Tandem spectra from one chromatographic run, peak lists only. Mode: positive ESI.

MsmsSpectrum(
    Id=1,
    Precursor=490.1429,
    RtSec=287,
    ms2=[(119.049,19),(137.059,23),(145.027,24),(147.044,100),(151.037,15),(177.055,39),(189.054,27),(193.013,16),(270.076,23),(282.075,22),(309.113,24),(310.070,12),(328.078,12),(488.298,42)]
)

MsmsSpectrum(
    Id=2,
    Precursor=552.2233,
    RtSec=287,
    ms2=[(89.059,37),(133.085,25),(144.077,17),(395.227,55),(396.231,17),(413.237,100),(414.243,34),(431.248,53),(432.247,11),(493.191,41),(494.199,17),(511.205,45),(512.211,12),(549.400,20)]
)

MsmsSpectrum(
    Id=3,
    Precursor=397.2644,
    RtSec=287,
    ms2=[(145.028,16),(192.011,12),(236.069,13),(360.121,13),(378.167,100),(379.174,12)]
)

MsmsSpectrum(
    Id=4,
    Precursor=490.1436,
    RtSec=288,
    ms2=[(119.049,16),(137.059,31),(145.025,21),(147.044,100),(177.053,38),(189.054,36),(215.069,21),(218.085,16),(270.075,37),(282.076,28),(288.082,13),(309.111,26),(310.073,19),(488.300,41)]
)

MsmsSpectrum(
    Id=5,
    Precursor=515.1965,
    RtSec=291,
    ms2=[(89.058,13),(137.060,29),(142.939,39),(145.028,26),(162.112,100),(177.053,55),(177.112,12),(215.071,16),(219.064,26),(270.076,17),(282.076,18),(288.089,12),(395.257,38),(396.259,20)]
)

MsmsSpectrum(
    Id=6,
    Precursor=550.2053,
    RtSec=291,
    ms2=[(177.056,8),(411.223,28),(429.231,16),(430.239,6),(447.242,78),(448.248,21),(509.188,31),(511.200,8),(527.199,100),(528.201,32),(529.197,7),(545.208,31),(546.212,6),(547.208,10)]
)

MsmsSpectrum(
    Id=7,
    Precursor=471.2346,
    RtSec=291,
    ms2=[(93.071,13),(133.102,18),(185.133,17),(187.150,12),(201.160,14),(215.178,14),(245.151,24),(309.259,100),(310.260,21),(319.248,13),(337.252,25),(338.257,21),(355.263,64),(356.266,23)]
)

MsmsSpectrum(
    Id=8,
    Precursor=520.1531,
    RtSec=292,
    ms2=[(137.060,25),(145.028,48),(162.112,19),(177.054,100),(178.057,11),(215.070,22),(219.065,36),(259.095,13),(270.077,29),(282.076,33),(288.086,19),(310.071,22),(328.082,19),(339.122,22)]
)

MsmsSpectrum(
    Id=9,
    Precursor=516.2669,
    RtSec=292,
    ms2=[(137.059,11),(145.028,18),(162.112,100),(163.115,9),(177.054,43),(215.069,9),(219.065,14),(259.095,7),(270.076,13),(282.077,14),(288.087,7),(310.070,10),(339.122,9),(457.203,9)]
)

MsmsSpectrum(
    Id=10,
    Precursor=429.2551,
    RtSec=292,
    ms2=[(197.134,3),(211.151,3),(218.120,2),(235.149,2),(259.169,2),(335.235,6),(336.242,5),(353.248,11),(354.250,8),(371.257,3),(409.206,7),(410.209,3),(427.216,18),(429.261,100)]
)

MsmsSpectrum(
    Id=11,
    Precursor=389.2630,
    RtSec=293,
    ms2=[(95.085,60),(119.085,45),(133.101,58),(143.085,60),(145.101,62),(157.102,63),(171.116,46),(183.116,47),(185.132,46),(197.132,58),(227.143,50),(317.225,49),(335.237,100),(353.247,100)]
)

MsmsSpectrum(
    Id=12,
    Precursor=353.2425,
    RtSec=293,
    ms2=[(143.085,100),(145.100,78),(157.101,72),(169.101,56),(170.109,51),(171.116,34),(183.116,50),(185.132,48),(196.123,39),(197.130,34),(209.132,51),(225.163,42),(235.148,59),(297.184,35)]
)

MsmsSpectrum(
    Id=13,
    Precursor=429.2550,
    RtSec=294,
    ms2=[(133.102,3),(157.103,4),(173.133,3),(225.162,4),(227.143,3),(269.105,3),(335.235,12),(336.239,3),(353.247,18),(354.248,8),(409.208,11),(410.207,7),(427.217,26),(429.261,100)]
)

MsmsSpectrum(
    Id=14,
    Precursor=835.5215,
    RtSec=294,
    ms2=[(353.247,2),(371.257,1),(426.250,2),(427.247,1),(429.261,100),(430.265,27),(431.269,4),(435.258,1),(447.272,14),(448.275,4),(629.389,4),(629.888,4),(630.392,1),(835.533,5)]
)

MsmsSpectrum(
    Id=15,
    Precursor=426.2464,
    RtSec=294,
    ms2=[(245.154,8),(271.170,10),(317.224,10),(335.237,34),(336.240,6),(353.247,100),(354.250,24),(371.258,32),(372.263,11),(389.271,13),(390.231,7),(408.245,10),(409.206,8),(417.245,8)]
)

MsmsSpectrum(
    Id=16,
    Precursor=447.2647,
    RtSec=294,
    ms2=[(177.056,12),(191.106,13),(197.133,13),(245.155,11),(335.240,15),(353.250,60),(354.252,15),(371.252,11),(399.237,10),(399.737,11),(409.205,24),(427.215,71),(428.227,15),(445.227,100)]
)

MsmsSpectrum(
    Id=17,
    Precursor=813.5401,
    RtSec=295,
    ms2=[(243.138,3),(245.153,5),(271.167,6),(335.235,14),(353.247,100),(354.250,24),(371.257,53),(372.259,13),(389.268,93),(390.272,24),(391.275,4),(407.278,76),(408.282,23),(409.285,3)]
)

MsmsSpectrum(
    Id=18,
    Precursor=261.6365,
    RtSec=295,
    ms2=[(93.072,10),(119.086,14),(133.102,15),(139.006,9),(147.116,10),(157.014,10),(180.097,11),(181.056,11),(191.105,11),(195.102,11),(205.107,20),(214.113,27),(223.117,100),(232.120,32)]
)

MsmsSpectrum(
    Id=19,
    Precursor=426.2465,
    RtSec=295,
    ms2=[(243.137,10),(245.152,10),(271.168,11),(335.236,47),(353.245,100),(354.251,23),(371.255,26),(372.261,11),(389.265,12),(399.232,17),(399.735,9),(408.239,13),(408.746,12),(417.244,10)]
)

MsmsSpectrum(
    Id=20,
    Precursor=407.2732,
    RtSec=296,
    ms2=[(105.069,26),(145.101,38),(147.116,26),(157.101,36),(159.116,35),(197.131,52),(199.147,39),(213.163,71),(225.162,25),(243.138,82),(307.241,81),(335.236,43),(353.246,100),(354.250,28)]
)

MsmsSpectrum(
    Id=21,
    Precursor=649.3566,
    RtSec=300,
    ms2=[(89.059,65),(102.066,38),(124.079,42),(133.085,100),(144.075,64),(146.092,31),(155.098,20),(166.091,43),(177.110,80),(188.102,30),(210.115,38),(221.137,33),(232.126,22),(276.152,20)]
)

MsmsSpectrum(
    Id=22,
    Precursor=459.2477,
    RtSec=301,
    ms2=[(103.038,3),(137.058,5),(162.110,100),(163.026,4),(163.115,15),(177.050,5),(215.105,7),(298.141,10),(326.059,4),(400.173,10),(401.187,6),(425.071,4),(426.068,5),(443.085,6)]
)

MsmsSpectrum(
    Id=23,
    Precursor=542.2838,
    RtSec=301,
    ms2=[(73.027,12),(80.054,10),(89.058,23),(102.065,9),(133.082,13),(146.092,8),(162.110,100),(163.112,15),(177.110,9),(196.084,9),(221.136,7),(339.163,9),(481.250,8),(483.206,13)]
)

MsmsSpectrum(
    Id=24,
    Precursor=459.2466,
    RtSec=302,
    ms2=[(103.038,10),(145.026,7),(162.110,100),(163.028,8),(163.113,6),(294.070,5),(297.970,5),(298.063,6),(298.145,5),(301.152,5),(316.157,8),(400.173,13),(401.176,6),(425.074,13)]
)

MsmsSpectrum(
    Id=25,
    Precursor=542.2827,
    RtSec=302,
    ms2=[(85.028,4),(89.059,9),(103.038,4),(133.084,11),(144.101,5),(162.110,100),(163.114,11),(177.107,7),(181.037,4),(233.068,7),(339.163,5),(348.214,5),(415.235,5),(483.218,10)]
)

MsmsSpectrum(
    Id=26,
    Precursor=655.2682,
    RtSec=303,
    ms2=[(87.044,7),(89.059,18),(102.064,8),(124.080,16),(133.086,27),(146.090,11),(159.097,5),(210.119,6),(238.110,7),(239.152,6),(481.268,5),(529.137,6),(548.907,5),(655.276,100)]
)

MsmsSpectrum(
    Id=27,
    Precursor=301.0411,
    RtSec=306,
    ms2=[(133.101,3),(153.043,2),(165.044,8),(181.037,8),(182.042,3),(193.039,8),(209.034,8),(210.036,2),(221.035,9),(227.046,7),(237.028,20),(265.024,100),(266.028,13),(283.035,6)]
)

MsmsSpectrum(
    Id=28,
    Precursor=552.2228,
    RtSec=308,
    ms2=[(395.227,78),(396.229,22),(413.236,100),(414.239,26),(431.245,45),(432.252,13),(449.260,14),(493.193,88),(494.198,25),(511.202,98),(512.207,23),(529.216,59),(530.217,16),(547.222,13)]
)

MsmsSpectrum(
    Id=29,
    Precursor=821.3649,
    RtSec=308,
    ms2=[(155.067,5),(357.274,6),(398.270,9),(517.233,5),(571.207,19),(572.216,11),(573.220,18),(574.239,15),(591.307,5),(696.293,92),(697.294,42),(698.307,39),(699.300,9),(821.375,100)]
)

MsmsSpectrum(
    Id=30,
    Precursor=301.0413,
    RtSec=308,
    ms2=[(181.041,9),(199.053,5),(209.036,9),(221.035,10),(237.031,11),(265.024,100),(266.029,20),(283.035,8)]
)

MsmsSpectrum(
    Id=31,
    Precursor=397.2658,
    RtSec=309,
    ms2=[(81.071,6),(93.069,6),(107.085,4),(121.102,4),(123.114,4),(133.103,4),(175.145,5),(209.151,6),(221.157,4),(326.130,3),(357.279,11),(395.221,4),(397.268,100)]
)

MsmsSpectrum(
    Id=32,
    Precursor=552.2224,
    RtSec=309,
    ms2=[(357.278,15),(395.226,55),(396.231,12),(413.237,100),(414.240,25),(431.245,47),(432.252,14),(493.193,58),(494.198,18),(511.202,82),(512.207,23),(529.213,52),(530.217,26),(547.222,14)]
)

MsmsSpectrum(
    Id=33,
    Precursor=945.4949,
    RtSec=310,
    ms2=[(195.133,1),(339.268,6),(340.272,2),(357.279,100),(358.282,28),(359.286,5),(375.290,13),(376.294,4),(473.258,1),(749.576,1),(767.579,3),(768.582,2)]
)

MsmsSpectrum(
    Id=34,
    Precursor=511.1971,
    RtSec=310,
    ms2=[(215.181,5),(357.276,12),(395.224,30),(396.229,7),(413.236,60),(414.242,26),(417.125,5),(429.234,5),(431.246,28),(432.247,12),(493.193,64),(494.195,15),(495.197,10),(511.204,100)]
)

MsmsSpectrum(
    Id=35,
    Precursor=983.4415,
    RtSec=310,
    ms2=[(357.279,10),(397.274,37),(398.271,7),(413.246,4),(517.219,28),(518.213,5),(529.209,10),(530.236,4),(535.225,7),(885.487,100),(886.490,53),(887.486,16),(888.477,4),(909.500,11)]
)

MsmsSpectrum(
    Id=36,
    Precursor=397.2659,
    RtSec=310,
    ms2=[(81.068,5),(91.054,5),(101.061,5),(119.085,11),(121.100,8),(123.077,4),(135.114,5),(147.117,6),(175.150,5),(195.138,5),(201.168,4),(226.019,4),(357.284,6),(397.271,100)]
)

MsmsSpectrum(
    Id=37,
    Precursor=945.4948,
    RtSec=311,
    ms2=[(155.073,2),(195.137,2),(221.152,3),(339.268,3),(340.273,2),(357.278,100),(358.281,20),(359.286,5),(375.289,14),(376.292,4),(571.189,2),(767.589,3),(785.581,2),(941.478,2)]
)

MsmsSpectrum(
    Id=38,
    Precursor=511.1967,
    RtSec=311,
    ms2=[(107.085,8),(195.136,4),(215.177,5),(303.128,6),(357.281,6),(395.228,39),(396.227,8),(413.236,33),(414.241,12),(415.229,5),(431.247,15),(493.193,64),(494.199,4),(511.202,100)]
)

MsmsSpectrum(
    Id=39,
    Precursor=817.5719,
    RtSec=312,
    ms2=[(245.153,1),(319.241,1),(337.253,4),(338.256,1),(355.263,100),(356.266,26),(357.269,3),(373.273,96),(374.277,27),(375.279,4),(391.284,4),(392.287,1),(799.571,2),(817.581,2)]
)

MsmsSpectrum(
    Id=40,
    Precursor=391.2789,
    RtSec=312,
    ms2=[(105.069,30),(107.084,25),(119.085,32),(133.101,32),(135.116,18),(145.100,37),(147.116,30),(157.100,20),(159.116,39),(161.131,29),(199.148,20),(213.164,63),(355.262,100),(356.266,23)]
)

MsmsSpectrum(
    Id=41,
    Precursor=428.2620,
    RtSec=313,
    ms2=[(147.116,2),(159.116,3),(213.163,3),(245.153,5),(247.169,2),(259.170,2),(319.241,2),(337.253,3),(355.263,100),(356.267,25),(357.270,4),(373.274,7),(374.274,2),(411.220,3)]
)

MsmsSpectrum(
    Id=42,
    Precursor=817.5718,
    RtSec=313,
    ms2=[(245.154,1),(319.242,1),(337.253,4),(338.255,1),(355.263,100),(356.267,29),(357.270,4),(373.274,96),(374.277,26),(375.280,4),(391.284,4),(392.287,1),(799.573,2),(817.582,3)]
)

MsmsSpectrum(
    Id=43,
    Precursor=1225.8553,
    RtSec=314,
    ms2=[(355.264,9),(356.266,2),(373.274,35),(374.277,9),(391.285,5),(781.562,2),(782.564,1),(799.572,12),(800.576,6),(801.578,2),(817.583,100),(818.586,53),(819.590,14),(820.591,2)]
)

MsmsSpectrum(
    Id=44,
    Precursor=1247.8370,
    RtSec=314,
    ms2=[(426.322,3),(431.277,23),(432.279,6),(632.412,5),(632.915,3),(817.581,6),(818.588,7),(835.612,2),(837.058,3),(839.565,100),(840.568,52),(841.571,15),(842.572,2),(855.530,4)]
)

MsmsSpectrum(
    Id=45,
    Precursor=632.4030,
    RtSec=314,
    ms2=[(337.253,4),(355.263,100),(356.266,31),(357.269,4),(373.273,45),(374.277,9),(410.256,6),(419.263,6),(428.267,6),(431.275,6),(437.274,7),(437.774,4),(447.244,6),(465.252,11)]
)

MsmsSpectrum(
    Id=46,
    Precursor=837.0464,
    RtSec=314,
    ms2=[(355.263,5),(373.274,14),(374.277,3),(391.283,2),(426.322,18),(427.325,5),(431.277,100),(432.281,21),(449.287,6),(632.412,13),(632.913,10),(633.416,5),(817.583,10),(818.588,6)]
)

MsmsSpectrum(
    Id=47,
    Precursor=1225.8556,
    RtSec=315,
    ms2=[(355.263,12),(356.265,3),(373.273,47),(374.277,12),(391.284,7),(392.289,2),(781.562,3),(799.572,12),(800.577,7),(801.574,2),(817.582,100),(818.585,55),(819.589,15),(820.593,3)]
)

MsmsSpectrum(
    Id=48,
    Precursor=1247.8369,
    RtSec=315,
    ms2=[(373.275,3),(426.320,3),(431.276,22),(432.279,5),(632.910,2),(817.583,6),(818.587,7),(819.589,2),(835.615,2),(839.564,100),(840.568,52),(841.570,14),(842.575,3),(855.530,3)]
)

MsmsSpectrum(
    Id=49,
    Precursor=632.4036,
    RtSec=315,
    ms2=[(299.140,5),(355.263,100),(356.266,26),(357.270,4),(373.274,45),(374.276,11),(410.257,3),(419.261,5),(428.270,6),(428.770,5),(431.274,4),(437.273,6),(447.243,6),(465.253,10)]
)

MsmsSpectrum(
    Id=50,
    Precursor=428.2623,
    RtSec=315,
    ms2=[(133.100,2),(147.117,2),(159.116,2),(161.132,2),(199.148,3),(213.162,3),(245.153,4),(319.244,2),(337.250,4),(355.263,100),(356.266,28),(357.271,4),(373.274,7),(411.220,2)]
)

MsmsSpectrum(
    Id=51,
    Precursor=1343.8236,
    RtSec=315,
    ms2=[(431.275,2),(839.564,100),(840.567,52),(841.571,15),(842.568,3),(1247.844,1),(1248.844,1)]
)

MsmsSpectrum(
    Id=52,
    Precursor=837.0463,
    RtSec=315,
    ms2=[(355.264,6),(373.272,14),(374.275,3),(426.320,18),(427.326,5),(431.277,100),(432.281,19),(433.283,3),(449.287,7),(632.411,9),(632.916,9),(633.417,3),(817.583,9),(818.585,6)]
)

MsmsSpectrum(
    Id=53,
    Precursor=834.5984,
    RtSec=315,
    ms2=[(355.263,24),(356.267,5),(373.273,31),(374.277,8),(375.282,2),(391.285,3),(426.322,10),(427.324,3),(431.276,100),(432.280,12),(449.287,5),(632.412,2),(632.916,1),(817.582,2)]
)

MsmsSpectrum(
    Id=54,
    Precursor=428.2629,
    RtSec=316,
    ms2=[(159.117,2),(199.146,3),(213.162,3),(227.178,2),(245.151,3),(301.156,4),(319.240,4),(337.253,4),(338.257,2),(355.262,100),(356.266,24),(357.271,2),(373.275,8),(374.277,3)]
)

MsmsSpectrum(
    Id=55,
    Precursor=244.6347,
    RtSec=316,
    ms2=[(81.069,24),(93.070,23),(95.086,33),(105.069,29),(107.084,72),(157.099,23),(169.068,27),(170.077,67),(183.090,24),(196.095,26),(206.113,68),(215.120,43),(224.124,100),(233.131,63)]
)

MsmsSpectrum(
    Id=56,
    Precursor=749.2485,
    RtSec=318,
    ms2=[(117.034,7),(137.064,4),(145.027,13),(155.071,4),(177.054,100),(178.058,14),(231.062,6),(245.080,5),(257.081,18),(259.092,7),(321.118,4),(369.139,4),(373.267,4),(381.128,12)]
)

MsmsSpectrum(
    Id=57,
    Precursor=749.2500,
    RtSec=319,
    ms2=[(133.088,4),(145.028,16),(149.058,3),(161.065,2),(177.054,100),(178.055,12),(188.104,3),(231.064,10),(257.078,15),(259.096,7),(363.138,2),(369.138,7),(381.129,11),(613.303,2)]
)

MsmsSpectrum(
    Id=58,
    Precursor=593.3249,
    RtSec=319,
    ms2=[(89.059,7),(124.075,9),(133.084,6),(180.101,100),(181.107,7),(301.154,19),(303.169,79),(304.172,9),(343.168,45),(344.169,31),(466.234,14),(467.239,8),(468.239,9),(591.338,11)]
)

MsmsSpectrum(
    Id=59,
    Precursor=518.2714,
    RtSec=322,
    ms2=[(395.225,28),(396.232,12),(413.235,57),(414.237,9),(431.246,83),(432.250,32),(433.249,10),(449.256,85),(450.261,15),(451.258,5),(467.269,100),(468.271,42),(469.277,7),(486.283,4)]
)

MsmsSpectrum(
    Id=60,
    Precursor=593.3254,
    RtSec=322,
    ms2=[(89.059,3),(124.076,11),(180.101,100),(181.104,12),(301.155,6),(303.171,76),(304.173,9),(343.166,16),(344.169,11),(345.176,6),(357.279,3),(468.247,18),(469.252,7),(573.276,3)]
)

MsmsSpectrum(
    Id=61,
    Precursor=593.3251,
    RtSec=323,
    ms2=[(124.077,4),(162.112,2),(180.102,100),(181.104,10),(303.170,59),(304.175,10),(305.181,3),(343.164,26),(344.172,10),(418.198,2),(431.251,2),(468.249,13),(469.254,3),(535.291,2)]
)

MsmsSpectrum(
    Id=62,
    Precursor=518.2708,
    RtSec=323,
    ms2=[(395.228,31),(396.228,9),(413.238,53),(414.242,15),(431.246,89),(432.249,29),(433.251,7),(449.256,68),(450.264,24),(451.266,9),(465.248,5),(467.267,100),(468.271,27),(485.273,7)]
)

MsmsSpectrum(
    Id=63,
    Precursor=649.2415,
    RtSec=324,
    ms2=[(89.060,5),(124.081,8),(186.954,5),(299.139,100),(300.141,24),(326.125,18),(327.134,7),(332.919,5),(427.151,7),(429.155,6),(430.162,5),(512.144,5),(528.184,5),(649.250,6)]
)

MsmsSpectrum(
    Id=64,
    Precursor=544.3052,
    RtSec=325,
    ms2=[(159.118,5),(162.112,100),(163.115,9),(209.132,5),(213.163,4),(227.143,5),(236.093,8),(319.242,6),(337.251,14),(338.254,6),(341.188,6),(485.233,10),(490.292,31),(491.295,8)]
)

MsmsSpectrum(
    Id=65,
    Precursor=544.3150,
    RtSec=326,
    ms2=[(159.116,8),(162.112,100),(163.116,7),(199.148,8),(213.164,9),(227.143,13),(236.092,19),(319.240,15),(320.246,7),(337.252,43),(338.254,13),(485.229,12),(490.294,52),(491.299,21)]
)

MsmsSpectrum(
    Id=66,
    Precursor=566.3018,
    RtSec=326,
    ms2=[(149.137,1),(162.114,3),(248.099,1),(298.888,1),(418.669,1),(548.298,13),(549.301,5),(563.357,1),(564.267,2),(564.325,1),(566.307,100)]
)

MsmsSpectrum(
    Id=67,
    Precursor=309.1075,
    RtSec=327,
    ms2=[(91.053,22),(103.053,2),(107.048,5),(119.049,51),(120.052,4),(121.066,2),(131.049,11),(132.050,2),(147.044,100),(148.046,10),(197.097,2),(210.067,4),(225.091,8),(226.093,2)]
)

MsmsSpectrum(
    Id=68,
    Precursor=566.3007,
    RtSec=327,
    ms2=[(136.918,2),(162.113,3),(431.240,3),(507.217,6),(522.321,2),(530.288,4),(548.299,18),(549.304,3),(566.306,100)]
)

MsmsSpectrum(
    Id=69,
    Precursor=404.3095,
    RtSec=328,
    ms2=[(154.120,10),(172.132,9),(217.169,6),(220.205,6),(233.190,100),(234.193,19)]
)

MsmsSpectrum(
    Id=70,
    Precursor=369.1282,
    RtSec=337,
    ms2=[(89.038,7),(117.033,29),(136.051,9),(137.058,10),(145.028,100),(146.033,13),(149.059,14),(161.059,22),(177.054,87),(178.057,9),(221.060,6),(225.091,10),(253.086,20),(285.113,12)]
)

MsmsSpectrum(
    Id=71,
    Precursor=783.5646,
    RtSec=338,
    ms2=[(339.270,12),(355.261,13),(357.277,46),(358.283,16),(373.270,9),(391.114,19),(391.286,6),(392.123,4),(393.127,5),(413.264,27),(414.270,12),(415.283,100),(416.287,32),(417.283,5)]
)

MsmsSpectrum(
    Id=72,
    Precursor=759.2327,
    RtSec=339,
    ms2=[(177.055,12),(245.080,3),(285.111,4),(369.135,14),(370.138,7),(388.107,5),(391.115,100),(392.119,26),(393.124,5),(397.112,19),(409.122,5),(443.096,3),(461.114,3),(572.170,2)]
)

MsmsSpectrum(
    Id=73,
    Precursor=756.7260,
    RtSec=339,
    ms2=[(177.054,3),(369.133,18),(370.141,3),(388.105,3),(389.120,2),(391.115,100),(392.119,15),(393.122,3),(397.110,4),(409.125,9),(410.131,2),(572.169,4),(572.669,5),(573.163,1)]
)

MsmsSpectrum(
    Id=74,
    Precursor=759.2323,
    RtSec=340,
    ms2=[(177.055,11),(219.065,4),(245.078,5),(285.115,9),(369.134,31),(370.140,5),(371.137,3),(388.102,6),(391.115,100),(392.117,23),(393.124,6),(397.120,4),(409.127,8),(443.107,2)]
)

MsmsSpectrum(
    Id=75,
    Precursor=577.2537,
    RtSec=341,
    ms2=[(149.134,7),(397.243,41),(398.246,14),(415.251,62),(416.254,17),(433.262,43),(434.267,11),(451.276,6),(495.208,95),(496.211,23),(497.204,7),(513.219,100),(514.220,26),(531.227,7)]
)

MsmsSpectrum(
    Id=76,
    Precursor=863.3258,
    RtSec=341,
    ms2=[(142.937,6),(155.067,4),(359.296,3),(391.284,9),(413.268,12),(443.098,5),(501.228,5),(505.046,31),(506.044,10),(507.047,4),(523.058,100),(524.059,28),(525.051,5),(541.067,19)]
)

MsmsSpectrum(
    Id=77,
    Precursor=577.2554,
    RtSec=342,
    ms2=[(149.131,7),(397.242,32),(398.249,9),(415.251,69),(416.254,16),(433.263,39),(434.267,10),(495.207,77),(496.210,30),(497.208,8),(513.219,100),(514.223,23),(515.222,6),(531.228,8)]
)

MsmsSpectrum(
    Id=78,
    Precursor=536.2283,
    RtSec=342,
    ms2=[(109.102,10),(154.935,12),(172.944,19),(397.240,82),(398.242,15),(415.250,100),(416.253,32),(433.259,46),(434.270,15),(451.276,24),(495.209,60),(496.217,15),(513.216,44),(514.232,12)]
)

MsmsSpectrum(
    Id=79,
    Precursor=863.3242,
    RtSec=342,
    ms2=[(142.938,22),(159.064,5),(359.289,5),(373.275,5),(391.289,6),(413.268,14),(461.098,7),(505.044,25),(507.048,8),(522.958,6),(523.058,100),(524.063,23),(525.056,13),(542.072,6)]
)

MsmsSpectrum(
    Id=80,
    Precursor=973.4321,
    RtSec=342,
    ms2=[(155.069,21),(173.080,8),(262.887,13),(274.883,9),(292.892,10),(615.164,19),(616.154,9),(621.173,7),(633.167,100),(633.254,6),(634.169,37),(635.172,7),(636.177,8),(639.236,4)]
)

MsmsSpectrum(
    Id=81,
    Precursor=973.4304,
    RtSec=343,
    ms2=[(155.070,6),(191.089,7),(205.106,7),(262.889,14),(274.876,12),(292.890,11),(359.295,7),(615.157,25),(616.164,17),(629.217,7),(633.167,100),(634.174,26),(635.163,11),(637.149,7)]
)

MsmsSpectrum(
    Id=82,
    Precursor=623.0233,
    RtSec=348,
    ms2=[(162.113,5),(331.959,7),(393.969,11),(413.975,6),(415.970,9),(437.191,5),(455.988,7),(457.980,5),(475.991,14),(477.995,29),(540.006,69),(541.006,7),(558.015,21),(623.031,100)]
)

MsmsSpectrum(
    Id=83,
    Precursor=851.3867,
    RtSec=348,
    ms2=[(155.068,3),(435.199,2),(437.194,100),(437.679,2),(438.196,28),(439.197,11),(811.131,2)]
)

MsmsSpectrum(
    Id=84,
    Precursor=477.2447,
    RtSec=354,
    ms2=[(299.193,3),(395.228,12),(396.222,4),(413.235,23),(414.239,6),(431.247,73),(432.250,24),(433.250,4),(449.256,100),(450.261,32),(451.264,6),(452.266,2),(467.270,19),(468.270,4)]
)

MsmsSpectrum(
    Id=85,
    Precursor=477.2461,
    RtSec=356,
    ms2=[(119.085,3),(161.137,3),(299.206,4),(395.216,13),(396.233,4),(413.235,26),(414.240,9),(431.247,70),(432.247,16),(433.261,6),(449.256,100),(450.258,27),(467.271,12),(468.269,6)]
)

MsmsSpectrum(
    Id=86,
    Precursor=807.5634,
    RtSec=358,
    ms2=[(357.279,8),(358.283,3),(415.282,100),(416.285,26),(417.288,4),(433.293,17),(434.296,4),(608.419,4),(608.921,4),(609.423,2),(805.535,1)]
)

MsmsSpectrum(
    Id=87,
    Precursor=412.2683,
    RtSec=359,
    ms2=[(109.101,6),(135.118,5),(147.115,4),(207.135,4),(215.179,5),(221.153,4),(243.209,4),(247.170,6),(261.185,4),(275.200,4),(339.269,5),(357.278,100),(358.283,31),(359.283,3)]
)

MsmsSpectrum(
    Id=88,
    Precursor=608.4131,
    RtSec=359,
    ms2=[(339.269,5),(357.279,100),(358.281,23),(359.285,3),(403.270,5),(403.771,3),(412.273,9),(412.777,5),(421.277,5),(431.245,6),(449.257,7),(467.270,5),(599.416,4),(608.421,11)]
)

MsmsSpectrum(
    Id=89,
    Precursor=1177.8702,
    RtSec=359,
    ms2=[(339.267,3),(357.279,89),(358.282,22),(359.283,3),(375.290,46),(376.293,13),(393.299,8),(394.303,2),(767.579,12),(768.589,6),(785.592,100),(786.597,54),(787.600,15),(788.604,3)]
)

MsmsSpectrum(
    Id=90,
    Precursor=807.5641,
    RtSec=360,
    ms2=[(357.278,10),(358.282,3),(413.267,6),(414.269,1),(415.282,100),(416.285,27),(417.288,5),(433.292,17),(434.295,5),(608.419,3),(608.923,3),(609.421,1),(805.535,1),(807.571,1)]
)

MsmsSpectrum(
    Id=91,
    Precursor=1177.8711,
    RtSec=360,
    ms2=[(155.068,2),(339.267,2),(357.279,88),(358.283,24),(359.286,4),(375.290,44),(376.292,10),(393.300,7),(767.583,11),(768.584,5),(769.590,2),(785.593,100),(786.595,51),(787.600,15)]
)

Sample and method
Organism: Homo sapiens
Acquired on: maXis
Preparation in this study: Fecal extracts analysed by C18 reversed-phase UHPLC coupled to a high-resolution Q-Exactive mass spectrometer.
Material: feces
Clinical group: Crohn's disease
Project: IBD Severity Part 2 Human Samples
